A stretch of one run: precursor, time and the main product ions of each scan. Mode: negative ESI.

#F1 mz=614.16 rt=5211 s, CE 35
BEGIN PEAKS
595.62/100
570.67/52
567.93/42
596.55/28
345.90/16
528.99/15
499.74/14
546.48/13
539.19/10
578.24/10
568.60/8
593.72/8
566.86/8
551.14/7
333.12/5
342.96/5
423.38/5
299.92/4
END PEAKS

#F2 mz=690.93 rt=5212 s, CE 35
BEGIN PEAKS
672.64/100
644.75/68
644.00/49
513.54/38
582.29/32
673.53/30
654.19/27
478.32/22
645.81/21
635.15/17
667.82/16
662.80/14
685.91/14
655.70/13
590.42/11
605.54/11
448.31/10
670.98/9
607.40/9
297.10/8
581.35/7
587.33/7
625.87/7
225.13/6
646.80/6
628.53/5
674.66/4
430.99/4
END PEAKS

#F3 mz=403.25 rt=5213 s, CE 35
BEGIN PEAKS
339.29/100
357.15/90
385.36/62
387.42/42
275.14/14
375.16/10
371.52/10
355.94/9
359.45/8
369.15/7
397.07/7
396.20/6
263.34/5
201.00/5
311.15/5
318.24/4
276.31/4
END PEAKS

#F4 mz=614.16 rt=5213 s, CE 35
BEGIN PEAKS
500.57/100
369.12/65
524.72/52
516.56/47
526.46/42
578.43/40
598.86/39
254.27/39
570.23/36
267.20/28
487.39/27
338.53/25
357.08/23
551.54/23
533.40/22
609.88/21
569.53/20
594.11/20
596.48/19
560.67/16
579.50/16
508.33/15
556.17/15
472.96/15
417.13/14
442.14/14
595.51/13
571.23/10
END PEAKS

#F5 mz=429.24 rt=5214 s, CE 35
BEGIN PEAKS
411.33/100
382.78/57
339.36/49
341.35/44
410.37/35
393.36/33
413.28/22
383.74/20
323.26/19
385.45/18
357.23/17
299.51/15
325.26/14
263.26/13
399.04/13
384.84/12
355.28/11
255.20/10
361.20/10
374.89/10
343.20/10
408.83/10
158.89/9
327.09/7
321.39/7
337.96/6
175.88/6
209.01/6
END PEAKS

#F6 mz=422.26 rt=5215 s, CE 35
BEGIN PEAKS
340.30/100
326.35/85
376.04/72
358.44/63
403.96/35
265.17/27
377.08/24
405.20/22
338.01/21
354.03/16
219.98/14
341.39/14
350.46/13
200.23/13
223.24/13
197.80/12
378.16/11
360.10/8
354.85/8
255.14/8
394.30/7
342.55/5
325.54/5
229.13/5
283.88/4
379.16/4
389.72/4
344.40/4
END PEAKS

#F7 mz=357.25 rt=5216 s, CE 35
BEGIN PEAKS
339.27/100
341.27/12
323.34/10
201.09/5
299.31/5
311.12/4
185.20/4
END PEAKS

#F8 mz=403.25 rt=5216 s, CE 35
BEGIN PEAKS
357.25/100
385.31/92
339.38/79
387.45/27
386.07/14
345.46/9
367.19/9
227.37/7
366.18/6
202.83/6
371.14/5
241.36/5
325.20/5
337.30/5
313.15/4
403.19/4
END PEAKS

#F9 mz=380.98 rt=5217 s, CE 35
BEGIN PEAKS
363.34/100
362.27/52
309.73/27
365.52/27
313.21/21
319.55/17
273.35/17
333.70/15
364.32/14
335.43/13
197.29/13
231.05/13
361.04/12
290.98/11
153.24/10
219.13/10
341.10/9
317.32/7
323.20/7
320.52/6
118.49/5
271.98/4
223.00/4
END PEAKS

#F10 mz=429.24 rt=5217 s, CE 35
BEGIN PEAKS
411.19/100
339.30/84
341.25/57
385.99/40
343.41/25
367.29/24
327.38/22
384.90/20
395.43/20
366.67/20
413.33/18
409.34/17
381.79/16
211.20/16
372.83/15
429.05/15
383.44/13
364.83/13
325.23/13
241.19/12
279.93/12
382.79/11
239.60/10
393.31/9
197.31/9
412.11/9
337.38/9
359.29/9
END PEAKS

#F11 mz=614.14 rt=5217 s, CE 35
BEGIN PEAKS
596.31/100
567.79/69
585.32/40
613.97/34
570.64/29
429.75/18
568.62/18
604.70/18
474.33/15
434.36/15
301.21/12
580.62/12
546.27/11
535.13/11
355.91/8
521.28/8
523.89/8
558.46/8
578.63/7
569.79/7
576.47/6
597.04/6
397.16/5
595.19/4
387.68/4
449.85/4
END PEAKS

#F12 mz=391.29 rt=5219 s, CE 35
BEGIN PEAKS
345.21/100
373.39/24
327.41/14
337.36/7
372.55/7
374.14/5
END PEAKS

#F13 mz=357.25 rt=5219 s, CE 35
BEGIN PEAKS
339.30/100
341.44/13
229.24/7
323.31/4
285.32/4
263.37/4
END PEAKS

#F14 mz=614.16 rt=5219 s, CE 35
BEGIN PEAKS
567.40/100
613.95/74
437.95/64
599.51/63
389.47/63
571.17/58
415.23/54
312.90/38
553.47/34
556.91/34
375.05/32
488.10/30
596.25/30
543.38/25
542.29/25
497.68/24
546.42/24
518.12/21
477.18/17
595.49/16
522.68/15
499.44/14
568.52/13
552.68/12
409.53/12
281.09/10
360.90/8
261.21/7
END PEAKS

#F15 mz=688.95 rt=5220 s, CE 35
BEGIN PEAKS
581.13/100
642.68/23
331.03/12
671.17/7
688.87/5
END PEAKS

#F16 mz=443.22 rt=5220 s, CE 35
BEGIN PEAKS
353.23/100
387.40/89
425.12/77
381.00/57
375.03/39
407.25/32
337.09/31
399.42/31
389.17/22
369.24/20
400.12/20
427.34/19
426.01/16
385.48/16
370.73/16
397.41/12
131.22/12
299.16/12
383.35/12
363.28/11
301.45/11
354.82/10
235.32/10
197.04/9
379.87/8
360.41/7
415.31/7
388.14/7
END PEAKS

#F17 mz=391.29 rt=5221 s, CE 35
BEGIN PEAKS
345.21/100
373.34/34
327.39/17
337.04/6
END PEAKS

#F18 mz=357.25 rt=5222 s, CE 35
BEGIN PEAKS
339.26/100
341.31/20
323.35/14
285.46/7
215.18/6
297.32/6
201.07/5
END PEAKS

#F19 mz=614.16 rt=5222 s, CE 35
BEGIN PEAKS
596.25/100
578.31/45
545.78/27
613.87/24
595.35/23
341.37/20
273.06/20
550.12/18
269.34/17
533.12/17
479.14/17
511.50/16
487.15/15
515.51/13
358.03/9
498.04/8
388.02/7
422.01/7
568.93/7
568.03/6
416.21/6
569.77/5
525.73/4
307.42/4
571.10/4
END PEAKS

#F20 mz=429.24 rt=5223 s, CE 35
BEGIN PEAKS
339.38/100
341.41/83
413.37/82
343.15/78
411.30/73
325.40/38
412.28/29
355.37/23
385.09/22
409.22/20
357.30/19
323.36/16
371.20/15
382.82/14
383.48/14
300.26/14
393.62/12
392.84/11
143.88/10
263.10/10
225.16/9
146.54/9
295.59/8
381.92/8
401.28/7
370.36/7
144.94/6
239.47/6
END PEAKS

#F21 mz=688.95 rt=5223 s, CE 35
BEGIN PEAKS
581.11/100
642.88/19
670.75/14
608.30/9
652.34/4
END PEAKS

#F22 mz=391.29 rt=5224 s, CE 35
BEGIN PEAKS
345.20/100
373.40/20
327.36/18
299.20/5
371.11/5
337.27/4
END PEAKS

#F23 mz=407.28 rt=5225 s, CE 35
BEGIN PEAKS
389.36/100
343.42/11
END PEAKS

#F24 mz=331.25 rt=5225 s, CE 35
BEGIN PEAKS
313.26/100
285.17/50
251.34/20
268.27/16
269.32/13
267.56/13
287.09/9
198.12/6
261.77/5
176.17/5
295.42/4
END PEAKS

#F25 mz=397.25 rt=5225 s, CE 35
BEGIN PEAKS
251.18/100
343.39/93
379.01/79
325.41/66
353.28/54
329.17/43
194.94/31
350.99/27
358.76/24
381.32/23
193.05/20
379.90/17
277.39/14
337.42/12
361.53/11
312.27/9
275.23/9
331.18/9
323.50/8
307.20/7
338.92/6
309.26/6
253.61/5
377.17/5
369.47/5
340.85/5
335.34/5
397.19/4
END PEAKS

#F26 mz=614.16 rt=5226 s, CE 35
BEGIN PEAKS
595.29/100
597.47/61
596.14/46
570.22/43
578.33/41
568.35/41
347.60/30
236.22/25
449.02/20
528.58/17
492.72/17
577.12/16
567.50/14
274.43/14
529.89/13
361.21/10
466.13/10
385.45/10
604.41/10
427.43/9
476.39/9
235.23/8
555.79/8
362.01/7
541.85/6
438.21/5
END PEAKS

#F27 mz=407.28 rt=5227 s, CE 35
BEGIN PEAKS
389.34/100
343.42/8
END PEAKS

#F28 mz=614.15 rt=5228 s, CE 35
BEGIN PEAKS
613.77/100
568.29/97
595.97/96
570.76/79
570.15/79
525.55/77
529.14/69
515.15/52
315.98/51
469.21/36
521.23/32
553.89/32
470.93/31
555.24/31
345.13/26
578.38/25
569.40/23
283.93/23
551.45/22
596.95/21
431.63/21
509.30/21
532.21/18
605.36/14
566.54/13
545.89/10
367.19/9
END PEAKS

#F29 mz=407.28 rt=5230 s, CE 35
BEGIN PEAKS
389.40/100
343.38/8
END PEAKS

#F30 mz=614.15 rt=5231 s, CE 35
BEGIN PEAKS
596.68/100
577.62/53
515.35/30
272.26/26
568.09/25
583.84/19
445.08/18
546.82/17
586.32/14
446.30/13
546.06/13
578.56/13
497.66/9
555.33/9
548.93/7
551.96/7
549.63/6
467.98/5
597.41/5
576.91/4
END PEAKS

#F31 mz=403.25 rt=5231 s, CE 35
BEGIN PEAKS
387.29/100
359.30/24
341.33/22
388.26/4
END PEAKS

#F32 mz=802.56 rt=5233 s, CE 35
BEGIN PEAKS
742.57/100
279.29/13
756.44/8
785.05/7
802.80/7
719.91/7
770.12/6
793.69/6
458.34/5
739.71/5
434.35/4
488.82/4
END PEAKS

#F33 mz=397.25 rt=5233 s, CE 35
BEGIN PEAKS
343.37/100
251.14/100
379.19/65
380.05/63
359.30/27
325.32/23
249.30/22
313.33/15
353.29/14
333.47/10
241.18/10
354.11/9
339.71/8
351.06/8
317.26/7
298.18/7
323.19/6
275.11/6
382.15/6
268.11/5
337.01/5
293.08/4
311.11/4
377.49/4
END PEAKS

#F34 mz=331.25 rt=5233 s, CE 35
BEGIN PEAKS
313.21/100
285.14/42
251.37/29
268.16/24
253.23/9
287.22/8
314.16/8
256.87/7
234.80/7
275.17/6
162.98/6
269.23/6
296.11/5
221.02/4
109.11/4
END PEAKS

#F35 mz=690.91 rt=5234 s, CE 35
BEGIN PEAKS
673.59/100
644.63/94
672.55/90
690.92/60
576.41/59
627.22/49
654.61/39
622.14/37
480.05/32
632.49/28
660.67/22
647.30/19
636.03/18
617.19/17
681.42/17
312.20/15
417.04/12
592.38/11
346.87/9
434.17/9
607.19/8
381.18/7
250.12/6
634.22/4
END PEAKS

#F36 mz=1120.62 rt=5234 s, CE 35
BEGIN PEAKS
1120.28/100
744.29/76
1085.19/56
1007.39/34
END PEAKS

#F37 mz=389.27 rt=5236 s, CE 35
BEGIN PEAKS
371.29/100
372.31/18
373.32/12
343.28/7
END PEAKS

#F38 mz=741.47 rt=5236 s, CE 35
BEGIN PEAKS
505.38/100
483.34/14
277.45/6
387.54/5
255.51/4
END PEAKS

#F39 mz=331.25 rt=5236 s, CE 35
BEGIN PEAKS
313.23/100
285.18/36
268.13/17
295.19/10
269.22/7
253.26/6
260.18/4
END PEAKS

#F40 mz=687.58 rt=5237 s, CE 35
BEGIN PEAKS
641.34/100
641.99/96
687.91/41
559.11/24
671.05/24
646.58/19
669.30/18
611.60/12
647.21/11
670.01/11
601.70/10
651.23/9
456.77/8
413.39/6
672.79/5
667.24/4
603.12/4
END PEAKS

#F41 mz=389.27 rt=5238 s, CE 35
BEGIN PEAKS
371.30/100
373.31/16
372.32/16
343.22/8
END PEAKS

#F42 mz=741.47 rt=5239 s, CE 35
BEGIN PEAKS
505.32/100
483.45/12
695.40/4
END PEAKS

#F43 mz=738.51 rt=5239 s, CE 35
BEGIN PEAKS
279.35/100
720.41/26
694.49/7
671.02/7
692.06/5
458.39/5
407.01/4
724.21/4
END PEAKS

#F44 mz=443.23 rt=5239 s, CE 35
BEGIN PEAKS
387.42/100
425.32/22
389.51/21
424.34/18
353.42/16
407.30/14
355.46/13
370.88/12
337.15/11
259.13/10
339.32/10
357.84/9
388.75/8
300.79/8
345.46/8
399.41/8
203.12/8
375.08/7
371.59/7
291.19/7
240.82/7
269.18/6
382.41/6
385.18/6
150.86/5
409.33/5
397.24/5
372.52/4
END PEAKS

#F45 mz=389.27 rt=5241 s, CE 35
BEGIN PEAKS
371.32/100
372.37/20
373.34/17
343.33/7
213.27/4
END PEAKS

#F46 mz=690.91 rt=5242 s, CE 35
BEGIN PEAKS
673.20/100
672.33/86
581.09/59
644.27/59
690.81/56
676.85/35
376.04/28
654.77/26
455.13/23
583.61/20
611.03/19
511.49/19
614.76/15
619.62/12
332.13/12
588.12/12
647.95/12
595.31/11
311.29/10
630.71/10
629.13/8
582.04/8
608.45/7
673.86/7
674.80/6
END PEAKS

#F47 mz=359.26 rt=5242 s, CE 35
BEGIN PEAKS
341.29/100
END PEAKS

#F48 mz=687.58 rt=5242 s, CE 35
BEGIN PEAKS
641.65/100
655.27/12
669.80/11
668.85/11
687.73/9
606.38/8
406.33/6
504.19/6
519.70/5
560.36/4
END PEAKS

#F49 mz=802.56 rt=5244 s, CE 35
BEGIN PEAKS
743.63/100
742.54/52
785.36/16
802.77/14
767.93/9
280.40/8
763.42/6
756.90/6
714.38/5
741.59/4
786.94/4
END PEAKS

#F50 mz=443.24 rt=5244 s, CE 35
BEGIN PEAKS
353.44/100
425.16/82
387.35/55
399.21/31
335.40/22
389.23/21
374.99/19
259.15/19
355.19/18
337.40/15
225.19/14
425.82/12
397.01/12
388.16/11
339.42/11
435.51/11
277.39/11
355.85/10
397.95/10
371.08/9
415.11/8
407.15/8
295.34/6
293.08/6
241.39/5
253.20/4
END PEAKS

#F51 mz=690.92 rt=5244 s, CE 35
BEGIN PEAKS
658.92/100
645.85/84
583.09/78
682.30/49
657.80/47
439.22/47
690.66/39
672.68/38
582.10/37
662.01/36
653.89/31
608.34/28
540.93/26
603.59/24
619.25/22
464.21/19
269.32/18
354.88/17
668.13/17
677.10/16
573.15/15
616.16/14
673.66/14
646.54/14
648.73/14
581.35/11
683.32/10
629.57/10
END PEAKS

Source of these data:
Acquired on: LTQ-FT (Thermo Fisher Scientific)
Run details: blank injection
Project: LC-MS analysis of parsley
Repository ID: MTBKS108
